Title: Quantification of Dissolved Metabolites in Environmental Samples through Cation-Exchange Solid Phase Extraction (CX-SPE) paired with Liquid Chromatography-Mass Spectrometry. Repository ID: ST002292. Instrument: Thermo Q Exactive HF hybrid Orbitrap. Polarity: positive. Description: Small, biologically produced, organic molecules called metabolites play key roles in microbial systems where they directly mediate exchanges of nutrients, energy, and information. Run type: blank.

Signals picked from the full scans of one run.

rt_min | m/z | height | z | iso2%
0.06 | 214.090 | 3.5e8 | 1 | 5
0.06 | 158.027 | 4.1e7 | 1 | 5
0.06 | 141.001 | 1.1e7 | 1 | 5
0.06 | 77.039 | 5.1e6 | 1 | -
0.06 | 95.050 | 2.0e6 | - | -
0.06 | 219.048 | 1.8e6 | 1 | -
0.06 | 231.116 | 1.6e6 | 1 | -
0.06 | 223.064 | 1.4e6 | - | -
0.06 | 91.055 | 1.3e6 | - | -
0.06 | 73.066 | 1.2e6 | - | -
0.06 | 105.045 | 1.2e6 | - | -
0.06 | 102.092 | 1.1e6 | - | -
0.06 | 228.069 | 9.5e5 | 1 | -
0.06 | 170.027 | 6.6e5 | - | -
0.06 | 83.086 | 6.2e5 | - | -
0.06 | 97.029 | 4.8e5 | - | -
0.06 | 71.050 | 4.7e5 | - | -
0.06 | 371.102 | 4.6e5 | - | -
0.06 | 210.058 | 4.5e5 | - | -
0.06 | 208.043 | 3.7e5 | - | -
0.06 | 159.011 | 3.6e5 | - | -
0.06 | 186.022 | 3.6e5 | - | -
0.06 | 107.086 | 3.4e5 | - | -
0.06 | 213.277 | 2.9e5 | - | -
0.06 | 214.907 | 2.9e5 | - | -
0.06 | 121.102 | 2.9e5 | - | -
0.06 | 136.022 | 2.7e5 | - | -
0.06 | 105.070 | 2.3e5 | - | -
0.06 | 226.054 | 2.2e5 | - | -
0.06 | 149.045 | 2.1e5 | - | -
0.06 | 230.085 | 2.0e5 | - | -
0.06 | 119.086 | 2.0e5 | - | -
0.06 | 135.117 | 1.6e5 | - | -
0.06 | 109.102 | 1.4e5 | - | -
0.06 | 123.117 | 1.4e5 | - | -
0.06 | 235.170 | 1.3e5 | - | -
0.06 | 221.084 | 1.3e5 | - | -
0.07 | 212.074 | 3.3e6 | 1 | -
0.07 | 61.029 | 2.8e6 | - | -
0.07 | 391.285 | 9.3e5 | 1 | -
